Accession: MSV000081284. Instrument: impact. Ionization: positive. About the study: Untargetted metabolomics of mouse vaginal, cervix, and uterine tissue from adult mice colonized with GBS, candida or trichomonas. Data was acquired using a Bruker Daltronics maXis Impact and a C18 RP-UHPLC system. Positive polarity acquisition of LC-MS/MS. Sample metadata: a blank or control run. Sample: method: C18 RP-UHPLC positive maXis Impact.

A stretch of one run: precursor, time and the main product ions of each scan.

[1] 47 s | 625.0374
strong (>30%): 622.0294
medium (5-30%): 540.0068 623.0327
weak (<5%): 477.9893 558.0163

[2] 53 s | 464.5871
strong (>30%): 154.0760 191.0596 209.0685
medium (5-30%): 103.0074 105.0407 114.0426 121.0173 139.0279 147.0337 165.0435 173.0471 307.1422

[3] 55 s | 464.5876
strong (>30%): 154.0762 191.0605
medium (5-30%): 103.0068 114.0442 129.0222 147.0335 165.0458 173.0500 183.0534 209.0708 307.1396

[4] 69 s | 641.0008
strong (>30%): 602.0237
medium (5-30%): 297.9892 517.9973 562.0147 603.0283 622.0385 640.9996

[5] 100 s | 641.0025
strong (>30%): 602.0226
medium (5-30%): 435.9769 518.0090 540.0065 582.0222 603.0237

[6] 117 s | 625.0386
strong (>30%): 622.0292
medium (5-30%): 540.0063 623.0318
weak (<5%): 477.9892 558.0161

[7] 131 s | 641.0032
strong (>30%): 602.0219
medium (5-30%): 518.0024 540.0152 582.0178 601.9639 603.0237 622.0307
weak (<5%): 604.0283 637.9787

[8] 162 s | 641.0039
strong (>30%): 602.0236
medium (5-30%): 538.0212 540.0083 582.0206 603.0245 622.0252
weak (<5%): 641.0059

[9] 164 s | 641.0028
strong (>30%): 602.0226
medium (5-30%): 518.0015 538.0081 540.0142 582.0212 603.0295 637.9697 641.0046
weak (<5%): 622.0237

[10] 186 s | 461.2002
strong (>30%): 461.1992
medium (5-30%): 459.1874
weak (<5%): 285.1265

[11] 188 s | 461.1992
strong (>30%): 461.1996
medium (5-30%): 459.1852

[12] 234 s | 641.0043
strong (>30%): 333.0635 602.0246
medium (5-30%): 155.0719 334.0631 385.0428 582.0123 603.0367 622.0237 639.3261
